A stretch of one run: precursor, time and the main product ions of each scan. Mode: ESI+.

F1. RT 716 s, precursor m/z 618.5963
[107.1221, 15]; [121.0977, 14]; [133.0849, 18]; [151.1053, 15]; [161.1354, 17]; [166.0975, 25]; [188.1233, 19]; [218.1969, 15]; [232.0728, 17]; [247.2039, 17]
[252.2517, 16]; [255.2306, 38]; [270.2505, 16]; [282.2804, 14]; [291.2596, 19]; [313.2731, 20]; [455.3430, 15]; [497.5575, 17]; [510.5516, 16]; [615.4545, 15]
[616.5721, 25]; [618.5982, 100]

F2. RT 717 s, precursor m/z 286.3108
[124.0856, 13]; [133.0522, 15]; [137.1331, 11]; [146.0604, 24]; [147.1184, 12]; [156.1783, 10]; [160.0423, 11]; [160.8480, 17]; [161.0484, 12]; [167.1401, 13]
[175.0637, 100]; [176.0697, 12]; [186.0538, 49]; [188.1098, 15]; [200.0698, 11]; [200.1108, 11]; [202.0879, 12]; [213.0774, 19]; [213.1122, 12]; [242.1145, 10]
[242.1516, 11]; [256.1436, 11]

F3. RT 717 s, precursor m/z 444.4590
[124.0842, 12]; [132.1011, 11]; [136.8656, 9]; [144.9892, 16]; [151.0956, 12]; [152.0083, 12]; [169.0911, 14]; [186.1222, 9]; [211.0396, 10]; [215.0491, 10]
[218.0884, 11]; [247.9891, 10]; [298.3070, 9]; [307.0979, 13]; [317.2508, 10]; [401.2824, 14]; [418.3958, 11]; [428.2149, 11]; [441.3366, 14]; [442.3477, 10]
[442.4062, 9]; [444.4554, 100]

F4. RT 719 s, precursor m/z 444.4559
[98.0683, 8]; [109.0793, 8]; [134.0718, 11]; [144.0763, 9]; [152.0843, 11]; [167.0579, 14]; [202.8985, 9]; [223.2052, 10]; [241.2739, 8]; [264.1519, 9]
[316.1612, 10]; [316.1966, 10]; [318.3244, 9]; [327.2487, 13]; [384.2574, 9]; [399.3416, 10]; [401.3329, 8]; [428.3177, 11]; [430.7029, 13]; [442.2975, 11]
[442.4041, 13]; [444.4543, 100]

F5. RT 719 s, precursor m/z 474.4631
[103.0124, 26]; [107.0734, 46]; [124.0860, 37]; [125.0510, 25]; [135.0004, 41]; [158.9647, 34]; [177.0552, 39]; [184.9761, 45]; [189.0070, 32]; [208.8901, 24]
[228.2332, 23]; [239.1227, 23]; [266.2518, 35]; [270.9722, 25]; [301.1414, 33]; [308.2751, 35]; [429.3739, 24]; [431.3806, 26]; [456.4703, 24]; [472.3686, 31]
[472.4965, 28]; [474.4628, 100]

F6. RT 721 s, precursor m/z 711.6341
[120.9837, 6]; [164.0120, 6]; [176.0887, 6]; [186.9144, 6]; [195.1171, 5]; [200.1637, 6]; [245.1575, 6]; [257.2352, 6]; [258.1475, 15]; [260.0996, 6]
[260.1641, 100]; [261.1653, 18]; [261.2132, 6]; [262.9960, 6]; [271.0839, 6]; [292.2606, 6]; [452.4814, 14]; [453.4855, 12]; [617.5507, 6]; [645.5395, 8]
[708.6321, 8]; [709.6749, 6]

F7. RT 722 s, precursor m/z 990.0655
[175.1352, 6]; [203.0680, 5]; [216.9195, 8]; [241.8263, 7]; [287.2058, 6]; [322.2688, 6]; [324.8503, 6]; [324.8825, 5]; [326.8884, 7]; [452.4821, 7]
[495.5693, 6]; [510.5533, 9]; [536.5743, 10]; [537.5858, 7]; [538.5916, 100]; [539.0591, 7]; [539.5943, 52]; [540.5948, 6]; [689.6225, 7]; [725.5693, 6]
[850.6746, 6]; [871.7264, 7]

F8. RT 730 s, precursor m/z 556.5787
[95.0835, 18]; [132.9843, 15]; [133.0851, 15]; [136.0829, 15]; [166.0905, 15]; [177.0160, 20]; [177.0769, 15]; [179.1434, 16]; [221.8913, 17]; [259.1168, 16]
[263.2608, 15]; [283.3257, 20]; [284.2937, 16]; [284.3198, 19]; [298.3067, 35]; [323.2263, 16]; [377.2290, 19]; [518.5645, 16]; [536.5743, 24]; [553.3586, 16]
[554.5609, 47]; [556.5751, 100]

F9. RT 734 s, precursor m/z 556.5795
[148.0855, 11]; [171.0842, 11]; [230.2107, 13]; [266.2812, 11]; [273.1430, 12]; [289.2203, 11]; [299.3129, 11]; [302.2120, 14]; [355.0753, 14]; [361.2639, 10]
[409.3809, 10]; [502.7485, 11]; [511.4726, 11]; [517.4463, 13]; [535.5699, 10]; [536.5719, 19]; [536.6310, 15]; [536.6757, 13]; [554.3173, 12]; [554.5671, 53]
[554.6232, 14]; [556.5773, 100]

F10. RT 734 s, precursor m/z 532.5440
[103.0428, 11]; [121.0581, 11]; [151.1025, 10]; [156.0139, 10]; [165.0876, 9]; [193.0070, 12]; [211.9004, 14]; [261.1039, 11]; [263.2346, 11]; [279.1281, 15]
[280.2516, 11]; [297.2908, 11]; [301.1797, 11]; [424.4460, 10]; [463.2354, 13]; [469.4423, 9]; [487.4240, 9]; [529.4476, 11]; [529.4985, 9]; [530.5021, 14]
[530.5594, 12]; [532.5398, 100]

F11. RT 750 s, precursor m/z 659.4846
[124.0888, 11]; [161.0801, 14]; [246.1553, 13]; [301.2240, 12]; [320.2357, 12]; [347.2249, 10]; [355.1478, 11]; [365.1402, 14]; [366.3909, 11]; [369.1966, 13]
[424.3862, 10]; [433.2069, 10]; [446.4085, 14]; [464.5301, 10]; [522.5936, 35]; [539.5966, 16]; [551.3184, 12]; [589.3318, 14]; [591.4980, 100]; [592.5050, 26]
[593.5121, 10]; [598.6332, 11]

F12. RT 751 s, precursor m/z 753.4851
[124.0844, 11]; [132.1037, 13]; [158.9637, 40]; [179.9801, 12]; [185.1095, 14]; [194.1250, 14]; [288.1947, 12]; [336.3733, 11]; [441.2235, 14]; [454.4994, 34]
[455.4991, 15]; [469.2891, 12]; [508.5791, 12]; [510.5580, 25]; [511.5759, 23]; [522.5977, 29]; [523.6110, 12]; [617.5115, 100]; [618.5145, 30]; [618.5908, 13]
[619.5122, 17]; [655.5477, 15]

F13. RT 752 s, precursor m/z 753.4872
[73.1060, 17]; [132.1027, 24]; [146.0923, 18]; [158.9644, 22]; [211.0859, 16]; [225.2293, 18]; [266.2757, 16]; [335.2549, 16]; [405.3144, 17]; [436.3691, 16]
[454.5042, 28]; [511.5691, 20]; [522.6014, 23]; [523.5885, 25]; [534.5981, 17]; [592.5014, 16]; [613.8093, 16]; [617.5117, 100]; [618.5170, 27]; [619.5201, 26]
[639.4834, 22]; [708.5762, 20]

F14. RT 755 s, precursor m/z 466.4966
[90.9012, 4]; [102.0927, 4]; [109.0957, 3]; [125.0779, 4]; [130.1207, 4]; [147.1148, 4]; [214.2129, 12]; [214.2536, 3]; [228.2318, 4]; [232.2269, 4]
[242.2449, 10]; [243.2515, 9]; [257.2672, 4]; [270.2860, 4]; [275.2662, 4]; [287.0443, 4]; [312.3290, 4]; [357.2889, 4]; [403.3867, 4]; [464.2931, 3]
[464.5115, 5]; [466.4993, 100]

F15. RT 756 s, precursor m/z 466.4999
[104.9934, 3]; [109.0961, 3]; [113.0236, 3]; [162.9982, 2]; [214.2184, 5]; [227.2626, 2]; [242.2469, 6]; [243.2470, 4]; [254.2876, 2]; [256.1949, 3]
[256.2606, 3]; [268.2908, 2]; [270.2773, 4]; [270.3165, 3]; [331.2166, 2]; [338.1476, 3]; [410.7111, 2]; [437.9572, 2]; [446.8330, 2]; [463.2247, 2]
[464.5090, 3]; [466.5000, 100]

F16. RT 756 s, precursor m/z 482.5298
[106.8633, 7]; [173.9699, 5]; [195.1068, 8]; [226.2544, 6]; [227.0349, 7]; [227.2716, 5]; [230.2500, 10]; [240.2688, 6]; [242.2974, 5]; [254.2829, 28]
[255.2866, 5]; [258.2789, 23]; [275.0496, 5]; [282.3085, 6]; [325.3678, 6]; [389.3441, 5]; [439.4977, 5]; [444.1856, 5]; [464.5220, 28]; [465.5300, 6]
[480.5100, 6]; [482.5309, 100]

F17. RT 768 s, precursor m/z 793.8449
[95.0875, 13]; [164.0070, 10]; [177.1036, 10]; [197.0772, 10]; [284.1645, 18]; [286.1812, 83]; [286.2170, 11]; [287.1818, 11]; [287.2268, 10]; [288.1934, 84]
[289.2041, 22]; [292.1873, 11]; [319.1443, 11]; [335.2511, 11]; [349.3093, 12]; [427.3598, 13]; [465.4556, 12]; [508.5475, 100]; [509.5451, 34]; [510.5517, 21]
[522.5925, 14]; [523.6001, 15]

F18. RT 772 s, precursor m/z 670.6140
[124.0864, 28]; [137.1358, 13]; [161.0729, 14]; [164.1016, 14]; [166.0975, 100]; [181.0888, 13]; [252.2431, 18]; [271.2719, 17]; [281.2658, 14]; [297.2830, 18]
[304.1208, 22]; [314.2704, 19]; [345.1987, 16]; [375.2565, 21]; [415.4018, 14]; [454.4965, 14]; [473.0048, 13]; [625.5375, 15]; [667.5911, 14]; [668.4196, 13]
[668.6074, 25]; [670.6120, 89]

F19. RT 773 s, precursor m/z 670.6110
[124.0882, 24]; [133.0899, 15]; [161.1077, 14]; [162.1084, 17]; [163.0614, 13]; [165.0796, 13]; [166.0984, 62]; [167.0887, 12]; [203.1082, 12]; [220.9953, 14]
[221.1418, 14]; [296.3362, 13]; [297.2689, 13]; [413.3815, 13]; [531.5367, 15]; [583.6270, 13]; [617.5079, 21]; [667.4023, 14]; [667.6009, 18]; [668.3901, 21]
[668.5992, 23]; [670.6153, 100]

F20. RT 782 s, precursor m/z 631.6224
[106.9576, 5]; [107.0687, 5]; [122.0928, 5]; [123.0926, 12]; [124.0873, 100]; [125.0803, 5]; [163.0993, 4]; [171.0975, 6]; [226.9386, 5]; [235.9069, 5]
[255.2377, 5]; [264.2702, 8]; [282.2783, 4]; [283.0912, 4]; [312.2922, 4]; [359.2232, 5]; [437.1870, 4]; [522.5968, 4]; [628.5903, 5]; [628.7510, 5]
[629.5661, 5]; [629.6497, 5]

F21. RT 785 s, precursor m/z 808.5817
[117.9039, 16]; [146.9807, 26]; [148.0885, 16]; [184.0743, 100]; [185.0772, 15]; [218.9174, 16]; [301.1393, 16]; [418.8683, 16]; [515.3798, 15]; [522.5978, 47]
[523.6053, 27]; [524.6071, 18]; [525.6150, 15]; [625.5233, 17]; [627.5564, 20]; [741.5616, 15]; [749.4888, 29]; [750.5082, 23]; [804.5558, 15]; [805.7289, 15]
[806.5721, 18]; [808.5894, 31]

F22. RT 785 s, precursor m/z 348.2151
[96.9223, 7]; [110.0699, 5]; [111.0417, 6]; [123.1187, 8]; [128.0593, 6]; [148.0872, 42]; [150.0933, 8]; [165.1137, 7]; [167.0967, 7]; [206.1412, 15]
[208.1306, 8]; [211.2046, 6]; [225.0148, 7]; [230.1408, 100]; [230.1997, 7]; [231.1457, 7]; [248.1500, 13]; [264.1460, 7]; [278.1439, 6]; [308.1896, 7]
[320.1576, 7]; [333.1512, 7]

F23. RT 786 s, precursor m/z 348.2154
[105.9120, 6]; [108.0791, 4]; [108.8616, 5]; [124.0778, 5]; [148.0889, 42]; [149.0897, 10]; [162.0783, 5]; [166.0955, 5]; [168.9700, 5]; [184.8880, 4]
[191.0962, 5]; [206.1403, 10]; [207.1238, 12]; [211.2133, 4]; [221.1465, 4]; [227.0919, 4]; [230.1411, 100]; [231.1429, 24]; [232.1460, 4]; [248.1504, 5]
[250.1541, 4]; [346.2049, 5]

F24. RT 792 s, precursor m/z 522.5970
[126.0871, 3]; [177.1642, 2]; [181.1176, 2]; [184.0732, 2]; [186.0949, 2]; [212.8886, 2]; [222.1402, 3]; [265.1931, 2]; [270.3155, 3]; [295.1225, 2]
[362.9550, 2]; [380.2542, 2]; [385.8524, 2]; [391.4482, 3]; [393.2949, 2]; [419.2742, 2]; [443.2132, 2]; [486.7932, 2]; [512.4766, 3]; [520.4087, 2]
[520.6309, 3]; [522.5958, 100]

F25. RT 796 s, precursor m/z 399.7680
[184.0731, 100]; [209.1121, 9]; [245.1113, 11]; [252.1286, 9]; [256.0016, 23]; [257.1656, 9]; [264.2672, 13]; [274.0741, 9]; [293.1485, 9]; [300.1567, 9]
[337.2042, 13]; [339.2206, 32]; [357.2309, 13]; [358.2345, 10]; [363.7583, 9]; [370.2467, 20]; [371.2627, 12]; [371.7722, 16]; [377.1868, 9]; [378.7751, 9]
[379.2515, 16]; [379.7545, 11]

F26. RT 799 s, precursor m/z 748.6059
[104.1071, 7]; [125.0003, 6]; [138.0190, 6]; [164.0807, 8]; [184.0726, 100]; [185.0753, 11]; [186.0741, 7]; [188.1451, 7]; [191.0628, 7]; [204.0354, 9]
[267.2689, 7]; [269.0559, 6]; [296.9318, 8]; [346.1288, 6]; [361.2757, 6]; [372.1504, 6]; [388.3006, 6]; [389.3121, 6]; [422.2617, 6]; [491.8058, 8]
[531.9719, 6]; [605.5431, 18]

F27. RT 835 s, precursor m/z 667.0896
[286.8796, 10]; [314.9005, 8]; [380.9328, 6]; [400.9118, 5]; [449.9676, 4]; [457.9678, 12]; [496.1882, 10]; [496.9057, 5]; [512.7870, 4]; [520.7034, 5]
[520.9030, 8]; [526.7170, 4]; [538.7278, 4]; [559.7502, 5]; [572.1917, 7]; [622.0286, 100]; [623.0383, 10]; [623.1114, 8]; [624.0247, 5]

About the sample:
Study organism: Pseudomonas aeruginosa group
Instrument: maXis
Health: cystic fibrosis
Setting: pH 85
Material: sputum culture in artificial CF medium
Study: WinCF pH Experiments
